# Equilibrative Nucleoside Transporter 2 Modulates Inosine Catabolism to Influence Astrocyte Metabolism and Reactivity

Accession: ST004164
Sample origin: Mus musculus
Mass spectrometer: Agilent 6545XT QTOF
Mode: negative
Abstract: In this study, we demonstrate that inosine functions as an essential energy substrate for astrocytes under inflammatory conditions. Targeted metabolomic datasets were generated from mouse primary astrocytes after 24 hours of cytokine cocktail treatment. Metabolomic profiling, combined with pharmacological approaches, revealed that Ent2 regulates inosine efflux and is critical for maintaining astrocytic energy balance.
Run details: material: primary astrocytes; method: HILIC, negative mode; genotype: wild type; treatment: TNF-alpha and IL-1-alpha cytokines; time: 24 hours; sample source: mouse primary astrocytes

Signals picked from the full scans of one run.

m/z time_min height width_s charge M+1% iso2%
78.0 5.87 2.6e2 3 - - -
158.9 5.90 2.8e2 3 - - -
201.0 5.92 3.4e2 6 - - -
176.9 6.00 3.5e2 11 - - -
112.0 6.06 2.6e2 9 - - -
265.1 6.07 3.4e2 9 - - -
173.1 6.09 3.4e2 6 - - -
62.0 6.12 3.3e2 4 - - -
123.9 6.17 2.4e2 4 - - -
435.1 6.23 3.4e2 3 - - -
175.0 6.30 2.9e2 2 - - -
174.0 6.39 2.8e2 2 - - -
157.0 6.39 2.7e2 3 - - -
155.9 6.42 3.1e2 4 - - -
435.1 6.47 3.2e2 5 - - -
156.9 6.54 2.8e2 5 - - -
157.0 6.63 3.4e2 7 - - -
157.0 6.81 3.0e2 5 - - -
66.0 6.90 2.5e2 3 - - -
80.9 6.94 3.1e2 6 - - -
80.9 7.06 3.3e2 4 - - -
80.9 7.14 2.9e2 7 - - -
167.0 7.19 3.3e2 3 - - -
120.0 7.20 2.7e2 3 - - -
157.0 7.24 2.8e2 4 - - -
80.9 7.36 3.0e2 9 - - -
198.0 7.40 2.6e2 4 - - -
189.0 7.56 2.7e2 9 - - -
1239.5 7.60 3.6e2 2 - - -
221.0 7.65 2.5e2 4 - - -
417.1 7.69 2.7e2 3 - - -
258.9 8.04 3.1e2 10 - - -
417.1 8.08 3.3e2 11 - - -
221.0 8.12 2.9e2 6 - - -
198.0 8.13 3.1e2 11 - - -
66.0 8.24 3.3e2 10 - - -
234.9 8.33 3.5e2 19 - - -
483.4 8.45 2.8e2 4 - - -
234.9 8.46 3.1e2 2 - - -
477.7 8.47 2.9e2 7 - - -
